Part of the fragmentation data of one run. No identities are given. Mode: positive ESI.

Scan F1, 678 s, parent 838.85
peak mz RA
1 60.93 7
2 86.51 5
3 120.58 6
4 156.99 5
5 158.96 23
6 206.22 5
7 218.91 5
8 226.95 100
9 227.95 23
10 228.95 3
11 229.34 6
12 294.94 6
13 362.92 22
14 364.92 7
15 376.94 6
16 421.36 5
17 430.91 35
18 430.97 5
19 472.90 5
20 479.13 6
21 480.83 5
22 488.90 6
23 498.90 8
24 526.86 6
25 566.89 24
26 567.90 9
27 634.87 16
28 635.87 4
29 702.86 27
30 770.86 12
31 838.54 5
32 838.86 9

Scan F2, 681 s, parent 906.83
peak mz RA
1 47.12 8
2 77.58 8
3 158.96 21
4 159.98 7
5 207.10 8
6 218.92 7
7 226.95 100
8 242.93 6
9 243.93 6
10 284.93 6
11 294.94 17
12 362.74 7
13 362.93 22
14 365.00 6
15 377.92 7
16 378.90 6
17 380.92 6
18 420.90 8
19 427.91 6
20 431.91 13
21 437.17 8
22 488.90 6
23 498.90 17
24 566.89 13
25 634.87 36
26 636.93 8
27 646.95 7
28 702.86 25
29 770.85 20
30 772.88 7
31 775.54 6
32 838.82 16
33 838.88 7
34 891.53 7
35 906.59 11
36 906.83 16

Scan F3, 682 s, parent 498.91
peak mz RA
1 135.96 5
2 158.96 27
3 169.81 5
4 171.12 6
5 184.88 10
6 226.95 100
7 227.95 12
8 230.93 4
9 294.94 9
10 362.93 20
11 364.94 5
12 430.91 10
13 431.93 4
14 467.28 5
15 482.44 5
16 496.32 5
17 497.38 8
18 498.82 6

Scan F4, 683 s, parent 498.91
peak mz RA
1 45.97 2
2 111.64 4
3 142.71 3
4 158.96 19
5 162.20 3
6 184.89 3
7 225.05 3
8 226.95 100
9 227.02 2
10 227.96 8
11 228.95 5
12 243.95 2
13 252.88 3
14 283.98 3
15 292.92 3
16 294.94 6
17 362.93 12
18 388.85 3
19 430.92 6
20 441.01 3
21 455.12 2
22 467.79 2
23 474.03 3
24 495.57 4
25 496.31 5
26 496.58 3
27 496.82 2
28 496.85 3
29 497.32 6
30 497.39 6
31 499.19 3
32 499.27 3

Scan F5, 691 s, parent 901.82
peak mz RA
1 158.96 14
2 218.94 9
3 226.76 7
4 226.95 100
5 227.01 10
6 235.12 8
7 261.11 7
8 270.97 9
9 277.18 8
10 279.51 7
11 279.98 10
12 294.94 16
13 313.05 8
14 362.93 21
15 363.93 7
16 430.93 26
17 431.91 9
18 445.19 10
19 469.92 10
20 498.90 10
21 566.89 17
22 624.85 9
23 634.88 25
24 674.91 7
25 702.86 20
26 703.88 6
27 719.81 7
28 719.85 6
29 770.86 14
30 771.86 7
31 804.81 7
32 831.93 10
33 838.84 9
34 886.80 7
35 901.78 5
36 902.14 8

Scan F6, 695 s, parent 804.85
peak mz RA
1 158.96 21
2 200.96 12
3 226.95 100
4 228.97 8
5 241.34 9
6 242.93 8
7 243.94 8
8 259.93 10
9 294.94 9
10 325.10 10
11 336.92 8
12 349.94 8
13 352.91 10
14 360.48 8
15 362.93 43
16 363.93 16
17 430.92 31
18 446.97 10
19 447.91 11
20 469.32 9
21 478.05 12
22 498.90 34
23 507.84 8
24 631.36 8
25 634.89 9
26 651.88 8
27 666.97 9
28 703.88 8
29 735.47 10
30 762.00 10
31 770.84 15
32 773.59 12
33 781.82 9
34 797.46 11
35 801.59 16
36 805.10 9

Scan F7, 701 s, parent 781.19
peak mz RA
1 126.16 3
2 158.96 5
3 176.14 3
4 218.92 3
5 226.95 9
6 243.95 4
7 300.90 3
8 301.18 3
9 344.91 4
10 352.90 4
11 354.89 3
12 362.92 6
13 389.86 3
14 430.92 4
15 440.16 3
16 448.82 3
17 498.91 4
18 515.89 3
19 516.90 3
20 765.62 3
21 766.55 4
22 767.11 3
23 777.54 3
24 779.51 5
25 781.19 100

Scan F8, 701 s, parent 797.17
peak mz RA
1 158.97 14
2 214.91 8
3 216.92 11
4 226.95 36
5 230.93 7
6 232.91 8
7 263.13 9
8 349.20 7
9 362.93 6
10 430.92 11
11 449.30 8
12 480.98 7
13 573.16 8
14 610.57 8
15 634.86 8
16 662.97 8
17 692.73 7
18 693.84 7
19 756.53 7
20 758.54 7
21 787.20 5
22 794.54 10
23 797.17 100
24 797.49 8

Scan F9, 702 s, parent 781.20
peak mz RA
1 151.48 9
2 158.96 6
3 174.94 8
4 176.68 10
5 216.92 7
6 226.95 37
7 242.92 6
8 243.16 8
9 331.14 8
10 362.93 9
11 363.04 8
12 371.16 7
13 430.91 12
14 439.15 8
15 453.16 9
16 507.14 7
17 507.96 8
18 510.94 11
19 533.48 7
20 566.87 8
21 580.82 8
22 590.81 7
23 709.15 7
24 728.81 11
25 770.85 7
26 774.12 7
27 778.56 8
28 779.52 10
29 779.66 5
30 781.19 100
31 781.51 7

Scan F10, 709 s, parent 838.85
peak mz RA
1 66.11 7
2 109.15 5
3 134.53 6
4 148.94 6
5 156.97 5
6 158.96 20
7 181.92 4
8 184.12 5
9 226.95 100
10 227.96 11
11 228.95 4
12 279.98 6
13 294.94 10
14 359.22 5
15 361.87 5
16 362.93 15
17 393.29 5
18 430.91 31
19 431.91 7
20 470.34 7
21 497.54 4
22 498.90 12
23 510.79 6
24 566.89 43
25 567.90 9
26 568.89 7
27 634.88 23
28 636.86 5
29 645.22 5
30 695.82 5
31 702.87 23
32 703.87 9
33 770.85 12
34 831.77 5
35 838.56 7
36 838.86 9

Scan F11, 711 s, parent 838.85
peak mz RA
1 158.97 16
2 159.96 4
3 161.05 5
4 203.03 4
5 216.93 5
6 226.72 5
7 226.95 100
8 227.95 5
9 294.94 14
10 318.60 4
11 319.45 4
12 362.93 13
13 363.94 4
14 418.98 6
15 420.82 5
16 430.47 5
17 430.92 21
18 431.93 4
19 432.92 4
20 434.90 4
21 498.90 14
22 505.09 4
23 566.88 27
24 567.90 6
25 634.88 10
26 635.89 6
27 702.86 36
28 703.05 3
29 770.85 7
30 771.34 5
31 828.80 4
32 838.57 6
33 838.84 3

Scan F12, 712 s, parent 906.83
peak mz RA
1 107.97 8
2 151.87 8
3 155.40 8
4 158.96 16
5 226.95 100
6 227.96 18
7 229.71 8
8 294.95 16
9 295.95 8
10 362.92 54
11 368.88 8
12 430.91 63
13 497.07 8
14 498.90 14
15 500.90 13
16 558.85 8
17 566.89 12
18 601.19 7
19 634.88 27
20 635.87 9
21 635.93 9
22 636.88 14
23 638.87 8
24 702.86 43
25 703.86 14
26 705.86 8
27 767.78 8
28 770.85 27
29 772.85 8
30 828.83 9
31 838.79 8
32 838.84 11
33 858.12 8
34 873.61 8
35 905.04 8
36 906.59 11

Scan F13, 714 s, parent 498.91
peak mz RA
1 80.40 5
2 90.93 5
3 144.86 5
4 158.96 18
5 159.97 5
6 210.12 6
7 226.95 100
8 227.95 17
9 228.96 14
10 236.06 5
11 250.31 5
12 275.46 5
13 294.94 9
14 353.10 5
15 362.92 21
16 430.90 6
17 434.53 5
18 455.12 4
19 458.95 8
20 495.57 6
21 496.31 5
22 496.39 5
23 497.30 5
24 497.38 9
25 499.26 6

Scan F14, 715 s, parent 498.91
peak mz RA
1 110.56 4
2 127.35 4
3 154.36 3
4 158.96 17
5 159.97 3
6 226.95 100
7 227.01 3
8 227.95 5
9 228.95 5
10 246.12 3
11 264.08 3
12 287.07 3
13 294.94 2
14 294.97 4
15 362.93 31
16 363.94 3
17 365.94 3
18 430.91 6
19 432.18 3
20 455.11 2
21 457.00 3
22 458.12 3
23 495.56 3
24 496.32 10
25 496.57 4
26 496.82 3
27 497.39 4
28 498.80 3
29 498.91 3

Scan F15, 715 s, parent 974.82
peak mz RA
1 90.94 7
2 135.01 8
3 148.30 7
4 158.97 13
5 172.61 8
6 226.95 100
7 294.93 9
8 302.30 8
9 302.96 9
10 334.99 7
11 339.09 9
12 362.93 22
13 363.93 12
14 364.93 12
15 420.89 8
16 424.15 7
17 430.92 50
18 431.06 9
19 463.19 7
20 498.90 10
21 540.89 7
22 566.88 20
23 566.93 8
24 634.88 17
25 659.85 7
26 702.87 36
27 770.85 25
28 771.87 11
29 838.83 23
30 839.84 11
31 840.83 10
32 866.81 7
33 906.83 18
34 910.32 7
35 918.80 7
36 974.83 12

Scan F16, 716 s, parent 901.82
peak mz RA
1 158.96 13
2 214.88 7
3 218.92 7
4 226.95 100
5 294.93 6
6 298.92 6
7 299.20 6
8 352.89 6
9 357.90 8
10 362.93 17
11 413.02 10
12 430.92 21
13 432.92 7
14 488.87 8
15 490.90 7
16 494.94 7
17 498.91 11
18 519.86 6
19 533.21 8
20 558.86 6
21 566.89 14
22 574.92 7
23 608.94 6
24 625.84 7
25 626.86 7
26 634.87 15
27 652.91 9
28 694.82 7
29 702.86 14
30 762.85 6
31 770.86 7
32 783.82 7
33 829.00 6
34 853.60 7
35 901.62 7
36 901.81 7

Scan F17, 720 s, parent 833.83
peak mz RA
1 114.91 5
2 158.97 15
3 218.92 5
4 226.82 6
5 226.95 100
6 227.97 5
7 284.92 5
8 294.95 5
9 323.56 6
10 352.89 4
11 362.93 18
12 420.89 7
13 430.92 21
14 498.90 19
15 566.88 9
16 567.90 7
17 578.22 5
18 608.92 5
19 634.88 14
20 694.83 5
21 694.87 7
22 702.87 23
23 762.81 4
24 770.84 9
25 830.02 5
26 833.62 7
27 833.69 4

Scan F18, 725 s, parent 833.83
peak mz RA
1 105.42 7
2 158.97 12
3 197.21 7
4 211.71 7
5 216.92 13
6 226.95 100
7 230.93 7
8 235.13 10
9 294.94 9
10 344.87 7
11 354.88 8
12 362.93 39
13 407.15 8
14 425.15 7
15 430.92 42
16 437.18 7
17 468.94 7
18 498.91 21
19 556.88 6
20 562.92 7
21 566.89 35
22 626.92 8
23 634.88 10
24 695.08 11
25 702.87 27
26 703.91 6
27 708.84 7
28 719.87 7
29 762.91 6
30 766.54 8
31 770.84 14
32 799.30 7
33 833.52 12

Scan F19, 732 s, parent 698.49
peak mz RA
1 90.88 7
2 152.45 5
3 158.97 20
4 213.22 8
5 226.95 100
6 227.95 6
7 270.98 7
8 292.92 6
9 294.94 13
10 311.29 6
11 362.92 28
12 378.90 6
13 422.89 8
14 430.48 7
15 430.91 61
16 431.91 5
17 475.31 5
18 498.90 28
19 566.88 33
20 608.88 5
21 615.48 5
22 634.88 9
23 666.47 6
24 676.60 6
25 694.60 6
26 695.69 6
27 696.01 6
28 698.31 7
29 698.49 17

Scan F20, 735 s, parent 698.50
peak mz RA
1 111.92 10
2 140.48 7
3 158.84 11
4 158.96 17
5 202.99 9
6 216.92 10
7 226.84 8
8 226.91 7
9 226.95 100
10 227.96 8
11 279.98 7
12 294.94 11
13 301.16 9
14 362.92 35
15 363.15 10
16 363.92 8
17 421.09 7
18 430.91 50
19 432.91 7
20 471.96 8
21 488.86 12
22 498.90 19
23 540.90 6
24 561.29 7
25 566.88 51
26 567.90 20
27 634.87 21
28 667.97 7
29 694.62 8
30 695.44 7
31 695.56 7
32 696.64 5
33 698.49 13

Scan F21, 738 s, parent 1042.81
peak mz RA
1 158.96 7
2 226.95 100
3 227.95 6
4 242.92 6
5 258.93 6
6 267.11 6
7 294.94 28
8 297.00 6
9 298.95 7
10 299.00 6
11 362.93 55
12 364.92 7
13 430.92 36
14 498.90 14
15 498.96 6
16 501.02 6
17 556.86 6
18 566.91 6
19 568.88 6
20 568.91 6
21 606.86 6
22 610.91 6
23 634.88 9
24 664.93 6
25 702.87 9
26 770.85 14
27 771.84 11
28 838.84 9
29 871.29 7
30 902.79 6
31 906.83 21
32 907.84 9
33 940.80 6
34 941.30 6
35 975.16 6
36 1008.81 6

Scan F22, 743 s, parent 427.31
peak mz RA
1 86.74 9
2 90.98 7
3 123.94 7
4 158.96 26
5 209.00 9
6 226.95 100
7 285.06 7
8 291.16 7
9 294.94 7
10 305.93 8
11 310.91 10
12 332.97 7
13 362.93 8
14 383.79 6
15 425.29 7
16 427.31 17

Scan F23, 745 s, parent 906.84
peak mz RA
1 76.08 5
2 88.52 5
3 90.98 6
4 103.00 6
5 129.68 5
6 158.97 14
7 221.97 7
8 224.86 5
9 226.95 100
10 263.11 5
11 294.94 23
12 295.94 5
13 362.93 44
14 364.93 6
15 430.92 26
16 431.01 6
17 498.65 5
18 498.90 13
19 499.91 9
20 566.89 10
21 567.89 11
22 597.80 6
23 624.34 5
24 634.88 19
25 635.88 9
26 702.87 22
27 703.88 6
28 732.84 5
29 770.85 24
30 838.86 14
31 842.77 6
32 883.85 7
33 890.55 5
34 903.55 5
35 906.59 9
36 906.82 7

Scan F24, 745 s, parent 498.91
peak mz RA
1 64.68 4
2 90.98 3
3 158.96 17
4 201.10 3
5 226.95 100
6 227.00 5
7 227.06 3
8 227.96 7
9 228.96 3
10 294.94 8
11 362.93 18
12 363.01 3
13 363.93 3
14 430.92 5
15 455.16 3
16 462.77 3
17 464.75 4
18 495.57 2
19 496.32 3
20 497.33 4
21 497.38 2

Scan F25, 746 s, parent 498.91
peak mz RA
1 78.91 2
2 101.67 3
3 146.12 2
4 147.85 2
5 158.96 23
6 226.95 100
7 227.95 8
8 230.92 3
9 291.02 2
10 294.94 4
11 362.93 22
12 381.33 2
13 429.00 2
14 430.92 4
15 431.04 2
16 457.14 2
17 458.14 4
18 459.29 2
19 495.55 2
20 496.33 4
21 496.38 2
22 496.57 2
23 496.82 2
24 497.38 5
25 498.81 2
26 498.90 2

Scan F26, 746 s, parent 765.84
peak mz RA
1 158.96 26
2 218.92 8
3 226.95 100
4 227.96 9
5 242.94 10
6 294.94 17
7 315.91 11
8 336.93 8
9 352.92 7
10 362.93 32
11 422.89 8
12 430.91 29
13 437.18 9
14 498.90 49
15 566.89 36
16 600.79 9
17 611.81 8
18 626.87 9
19 629.82 8
20 634.88 11
21 698.50 12
22 702.88 18
23 760.81 5
24 763.49 8
25 763.54 11
26 765.50 14

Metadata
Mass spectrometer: maXis
Preparation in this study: Compounds in DMSO at 10 mM, pooled from plate wells, analysed by LC-MS/MS on a maXis qTOF.
This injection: run type: standard; extract: DMSO; source collection: NIH clinical collection plate; material: pooled drug library compounds in DMSO
Project: FDA(Selleckchemicals) NIHcollectionIandII
